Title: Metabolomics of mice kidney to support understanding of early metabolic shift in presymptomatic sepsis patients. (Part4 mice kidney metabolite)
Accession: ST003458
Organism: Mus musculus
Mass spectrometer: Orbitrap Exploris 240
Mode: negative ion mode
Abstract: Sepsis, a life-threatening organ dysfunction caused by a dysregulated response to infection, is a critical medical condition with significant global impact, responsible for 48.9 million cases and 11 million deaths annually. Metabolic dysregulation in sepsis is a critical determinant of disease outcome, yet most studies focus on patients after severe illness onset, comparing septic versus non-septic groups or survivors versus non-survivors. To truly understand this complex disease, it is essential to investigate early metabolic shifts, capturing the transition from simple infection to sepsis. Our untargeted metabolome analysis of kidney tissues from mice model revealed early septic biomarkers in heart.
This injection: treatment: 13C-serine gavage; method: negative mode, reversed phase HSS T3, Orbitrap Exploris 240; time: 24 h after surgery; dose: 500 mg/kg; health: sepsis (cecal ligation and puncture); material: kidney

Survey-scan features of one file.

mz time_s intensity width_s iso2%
228.099 130 6.3e4 4 -
379.877 130 6.1e4 5 35
183.848 130 5.6e4 6 -
187.861 130 5.0e4 5 -
185.845 130 4.9e4 5 -
128.878 130 4.8e4 6 -
339.838 130 4.7e4 8 -
257.914 131 6.6e4 28 -
187.109 131 4.5e4 4 -
255.822 132 1.2e5 11 -
341.984 133 1.5e5 4 69
352.013 133 8.4e4 4 -
362.042 133 6.5e4 4 -
173.093 133 5.7e4 5 -
173.963 133 1.5e5 5 -
201.957 135 2.2e5 5 -
144.923 135 1.7e5 8 -
157.968 135 1.4e5 5 -
119.908 135 1.0e5 7 -
99.926 135 8.6e4 5 -
134.895 135 6.8e4 8 28
115.921 135 6.3e4 8 -
230.843 135 5.9e4 8 -
123.902 136 1.3e5 7 -
213.873 136 8.4e4 9 -
101.934 136 6.9e4 7 -
145.881 136 4.7e4 9 -
238.875 136 1.1e5 9 -
275.919 136 8.1e4 8 -
143.884 136 8.0e4 8 -
210.879 136 5.9e4 8 -
242.887 136 4.6e4 8 -
285.853 136 4.2e4 8 -
209.834 137 2.0e5 8 -
219.863 137 1.6e5 9 -
265.890 137 8.9e4 8 -
228.846 137 7.7e4 8 -
102.934 137 7.4e4 12 -
161.850 138 2.5e5 8 -
163.847 138 2.4e5 8 -
187.874 138 1.7e5 9 -
173.926 138 1.5e5 8 -
189.871 138 1.1e5 9 -
293.885 138 9.7e4 9 -
165.844 138 8.4e4 8 -
283.856 138 6.9e4 8 -
360.953 140 2.6e5 4 -
304.869 140 2.1e5 14 -
301.982 140 1.8e5 3 -
237.055 140 1.4e5 4 -
336.992 140 1.4e5 3 -
284.934 140 1.4e5 3 -
326.964 140 1.3e5 3 -
350.925 140 1.1e5 4 -
406.959 140 9.9e4 4 -
405.899 140 9.5e4 3 -
290.971 140 8.6e4 3 -
305.944 140 7.2e4 4 -
158.908 140 7.1e4 9 -
213.918 140 6.2e4 6 -
229.937 140 6.2e4 4 -
225.921 140 5.7e4 3 -
228.919 140 5.6e4 4 -
449.910 140 5.2e4 3 -
299.919 140 5.0e4 6 -
328.961 140 4.9e4 3 -
276.902 140 4.6e4 3 -
185.947 140 4.6e4 4 -
510.005 141 2.9e5 3 -
385.983 141 2.9e5 3 -
293.975 141 2.7e5 4 -
274.906 141 2.5e5 4 -
248.976 141 2.4e5 3 -
352.022 141 2.4e5 3 -
463.999 141 2.2e5 3 -
348.859 141 2.0e5 11 -
233.953 141 1.9e5 3 -
283.946 141 1.9e5 3 -
310.882 141 1.6e5 4 -
273.917 141 1.6e5 3 -
308.885 141 1.5e5 4 -
545.063 141 1.5e5 3 -
614.838 141 1.3e5 4 10
232.931 141 1.3e5 6 -
238.948 141 1.3e5 3 -
223.924 141 1.2e5 3 -
338.972 141 1.2e5 3 -
290.987 141 1.1e5 3 -
387.979 141 1.1e5 3 -
188.941 141 1.0e5 4 -
499.976 141 9.5e4 3 -
164.836 141 9.1e4 6 -
394.016 141 9.0e4 3 -
170.833 141 8.9e4 8 -
717.884 141 8.6e4 3 -
126.881 141 8.3e4 6 -
341.993 141 8.1e4 3 -
441.876 141 6.9e4 3 -
285.942 141 6.5e4 3 -
172.868 141 6.3e4 28 -
183.848 141 6.1e4 5 -
128.878 141 5.8e4 6 -
264.013 141 5.4e4 3 -
157.931 141 5.4e4 6 -
334.977 141 5.3e4 4 -
309.956 141 5.1e4 4 -
312.879 141 5.1e4 4 -
143.952 141 5.1e4 5 -
159.869 141 4.9e4 7 -
294.962 141 4.8e4 4 -
172.830 141 4.8e4 16 -
185.845 141 4.7e4 4 -
349.867 141 4.6e4 4 -
230.966 141 4.6e4 5 -
404.980 141 4.4e4 3 -
352.921 141 4.4e4 4 -
273.987 141 4.2e4 3 -
132.868 141 3.2e5 6 -
157.872 141 1.5e5 4 -
136.863 141 9.0e4 5 -
410.901 141 4.5e4 6 -
295.915 141 4.4e4 4 -
203.890 142 4.4e4 15 -
295.903 144 4.8e4 4 -
115.004 144 4.4e4 4 -
285.874 144 4.2e4 4 -
275.919 145 8.3e4 8 -
119.908 145 5.5e4 4 -
303.913 146 7.5e4 16 -
656.715 147 7.2e4 14 -
170.871 147 8.9e4 28 -
136.910 147 8.1e4 25 -
265.851 149 4.7e4 60 -
134.865 150 2.5e5 6 -
155.874 150 2.5e5 7 -
157.872 150 1.7e5 6 -
221.842 150 1.6e5 48 -
258.182 150 1.6e5 4 -
180.900 150 1.1e5 27 -
136.863 150 9.3e4 7 -
134.988 150 7.9e4 122 -
231.871 150 7.8e4 30 -
208.918 150 5.9e4 3 -
256.955 150 5.8e4 29 -
219.845 151 2.4e5 55 -
229.874 151 1.8e5 17 -
216.870 151 4.4e4 9 -
197.808 151 3.0e5 11 -
195.811 151 2.2e5 12 -
129.867 151 1.7e5 17 -
199.805 151 1.3e5 11 -
165.844 151 1.3e5 9 -
228.846 151 1.2e5 14 -
230.843 151 7.9e4 14 -
145.881 151 7.5e4 15 19
171.879 151 5.2e4 16 -
179.842 151 5.2e4 14 -
213.873 152 1.2e5 15 -
133.907 152 1.0e5 32 -
177.845 152 4.8e4 15 -
238.875 153 1.5e5 15 -
143.884 153 1.1e5 15 -
265.890 153 9.7e4 16 -
285.853 153 5.8e4 15 -
209.834 154 3.0e5 10 -
187.874 154 2.2e5 15 -
189.871 154 1.5e5 16 -
173.926 154 1.4e5 6 -
148.879 154 1.1e5 28 -
283.856 154 1.0e5 14 -
85.947 154 9.2e4 6 -
210.879 154 7.5e4 14 -
171.947 154 7.0e4 5 -
240.872 154 5.3e4 14 -
101.934 154 4.7e4 5 -
150.877 154 4.3e4 17 -
129.936 154 2.8e5 6 -
293.885 154 1.1e5 15 -
119.908 154 8.2e4 5 -
203.844 154 4.7e4 15 -
99.926 154 4.7e4 5 -
275.906 157 1.5e5 5 -
255.822 157 1.3e5 27 -
210.958 157 1.3e5 6 -
257.819 157 1.2e5 25 -
234.934 157 1.2e5 6 -
256.963 157 1.1e5 6 -
330.916 157 9.8e4 6 -
286.882 157 9.0e4 5 -
260.934 157 8.4e4 6 -
270.911 157 5.5e4 6 -
212.973 157 4.3e4 6 -
246.934 157 4.3e4 6 -
259.816 157 4.1e4 30 -
217.931 158 2.9e5 4 -
134.865 158 2.7e5 5 -
256.894 158 2.2e5 5 -
227.960 158 2.1e5 5 -
155.874 158 2.1e5 5 -
208.910 158 1.9e5 5 -
348.888 158 1.6e5 3 63
262.015 158 1.6e5 5 13
312.911 158 1.5e5 5 -
311.883 158 1.4e5 5 -
290.010 158 1.3e5 5 -
244.963 158 1.3e5 6 -
157.872 158 1.2e5 5 -
210.907 158 1.2e5 5 -
250.905 158 1.2e5 6 -
439.032 158 1.2e5 3 -
385.891 158 1.1e5 5 -
253.908 158 1.1e5 4 -
313.880 158 9.9e4 5 -
136.863 158 9.8e4 5 -
219.928 158 8.5e4 3 -
255.905 158 6.7e4 3 -
366.893 158 5.7e4 6 -
345.052 158 5.2e4 3 -
268.963 158 5.2e4 5 -
277.903 158 4.8e4 5 -
410.922 158 4.8e4 3 -
225.934 158 4.6e4 3 -
285.935 158 4.5e4 5 -
340.945 158 4.4e4 6 -
343.971 158 4.4e4 3 -
548.824 158 4.4e4 6 -
227.931 158 4.2e4 3 -
244.004 159 9.6e4 5 -
373.890 159 7.9e4 5 34
322.940 159 7.9e4 5 -
314.908 159 4.7e4 4 -
270.962 159 4.3e4 6 -
243.062 159 6.7e4 4 -
317.147 159 4.4e4 4 -
267.146 160 4.2e4 4 -
145.941 161 4.3e4 11 -
102.934 163 7.2e4 12 -
122.894 163 5.7e4 11 -
265.890 165 1.1e5 11 -
248.904 165 9.7e4 11 -
295.882 165 4.4e4 11 -
145.941 165 4.1e4 7 -
123.902 166 1.8e5 13 -
293.885 167 1.3e5 11 -
143.884 167 1.0e5 12 -
252.916 167 7.1e4 11 -
267.146 168 1.3e5 5 -
275.919 168 1.1e5 11 -
303.913 168 9.3e4 11 -
145.881 168 7.0e4 11 -
102.934 168 8.0e4 5 -
325.900 171 1.6e5 4 28
323.903 171 1.4e5 5 -
365.942 171 1.4e5 5 33
320.961 171 7.1e4 5 -
375.971 171 6.1e4 5 -
291.920 172 2.7e5 5 -
310.932 172 2.5e5 5 31
285.931 172 1.7e5 4 -
295.960 172 8.5e4 4 -
253.965 172 6.3e4 5 -
407.908 172 4.2e4 5 -
305.988 173 4.7e4 6 -
102.934 174 8.0e4 5 -
283.856 178 9.4e4 55 -
352.853 179 8.3e4 68 -
133.907 183 1.0e5 9 -
102.934 183 7.5e4 10 -
332.031 185 1.3e5 4 -
311.974 185 1.2e5 5 -
322.002 185 9.8e4 5 35
313.971 185 7.3e4 4 -
145.941 185 4.8e4 28 -
179.936 187 1.7e5 91 -
102.934 187 7.3e4 4 -
134.865 188 1.2e5 8 -
136.863 188 5.8e4 8 -
100.934 189 2.1e5 2 -
133.907 189 1.3e5 5 -
146.923 190 1.2e5 250 -
102.934 190 7.8e4 10 -
317.937 191 1.0e5 5 -
319.934 191 6.5e4 4 -
257.857 191 4.1e4 57 -
189.871 194 1.5e5 57 -
267.887 194 4.4e4 55 -
171.879 195 5.4e4 54 -
123.902 196 1.8e5 13 -
157.872 196 8.3e4 7 -
494.790 196 5.6e4 89 -
463.793 196 5.0e4 69 -
148.919 197 5.6e4 197 -
226.901 198 7.5e4 56 -
285.853 198 6.0e4 55 -
102.934 200 8.1e4 6 -
249.091 203 7.2e4 5 -
173.987 203 5.9e4 4 -
123.902 203 1.6e5 4 -
238.875 204 1.7e5 56 -
248.904 204 1.0e5 68 -
155.910 206 5.9e4 58 -
500.784 206 4.4e4 57 -
338.859 207 5.7e4 83 -
242.887 208 7.1e4 55 -
102.934 209 8.3e4 8 -
244.130 210 1.6e5 5 -
213.873 210 1.3e5 58 -
295.882 211 5.1e4 54 -
169.907 212 7.7e4 56 -
157.863 212 5.7e4 55 -
210.880 212 8.2e4 55 -
203.104 213 6.6e4 5 -
203.844 213 4.4e4 56 -
173.093 214 2.9e5 5 -
187.874 215 2.2e5 57 -
219.863 215 2.1e5 56 -
293.885 215 1.5e5 55 -
265.890 215 1.2e5 55 -
123.878 215 1.1e5 56 -
129.867 216 1.7e5 58 -
144.923 216 1.6e5 40 -
173.926 216 1.5e5 35 -
119.908 216 1.1e5 10 -
85.947 216 1.0e5 48 -
101.934 216 6.6e4 7 -
115.921 216 5.5e4 9 -
134.895 216 4.2e4 13 -
163.897 216 4.1e4 14 -
227.901 216 4.1e4 53 -
123.902 217 1.7e5 12 -
303.913 217 1.1e5 57 -
240.872 217 5.9e4 57 -
309.856 217 4.9e4 70 -
159.860 217 4.2e4 54 -
223.902 219 1.4e5 58 -
336.859 219 1.1e5 87 -
307.856 220 1.3e5 80 -
465.787 220 1.1e5 80 -
180.900 220 1.1e5 91 -
498.785 220 5.4e4 67 -
136.902 220 5.3e4 58 -
496.790 220 5.2e4 82 -
511.792 221 1.3e5 79 -
199.899 221 1.9e5 68 -
656.715 221 1.1e5 54 -
91.912 221 9.4e4 76 -
134.047 221 8.2e4 6 -
102.934 221 8.1e4 11 -
453.786 221 5.1e4 66 -
153.913 223 1.6e5 58 -
100.934 224 3.0e5 7 -
165.005 227 2.9e5 5 -
205.936 227 5.0e4 76 -
237.933 227 7.5e4 4 -
227.905 227 6.3e4 4 -
229.902 227 5.5e4 4 -
247.962 228 7.4e4 5 -
134.865 230 1.6e5 10 -
213.918 230 9.3e4 6 -
596.882 230 1.4e5 5 8
389.003 230 1.4e5 5 -
321.015 230 1.1e5 4 -
464.063 230 5.0e4 4 -
392.945 230 4.9e4 6 -
117.936 230 4.3e4 66 -
342.997 231 3.0e5 5 -
264.981 231 2.8e5 4 -
406.104 231 2.7e5 3 -
231.020 231 2.5e5 4 -
276.019 231 2.4e5 4 12
474.092 231 2.1e5 4 -
433.948 231 1.8e5 4 -
428.086 231 1.8e5 4 -
254.952 231 1.7e5 6 -
316.109 231 1.6e5 3 -
350.070 231 1.2e5 3 32
220.991 231 1.2e5 4 -
256.949 231 1.0e5 4 -
266.978 231 9.9e4 4 -
118.993 231 9.5e4 51 -
287.987 231 8.7e4 4 -
265.989 231 8.7e4 4 -
284.025 231 7.9e4 4 -
273.014 231 7.1e4 4 -
292.926 231 6.9e4 6 -
491.194 231 6.0e4 3 -
164.836 231 5.7e4 6 -
358.103 231 5.6e4 3 -
681.971 231 5.0e4 3 -
387.943 231 4.9e4 4 -
292.000 231 4.5e4 5 -
421.948 231 4.3e4 6 -
445.188 231 4.2e4 3 -
162.839 232 1.7e5 6 -
332.968 232 1.1e5 6 26
155.874 232 1.1e5 12 -
157.872 232 7.0e4 12 -
346.056 232 7.0e4 6 -
290.929 232 6.4e4 6 -
136.863 232 5.8e4 6 -
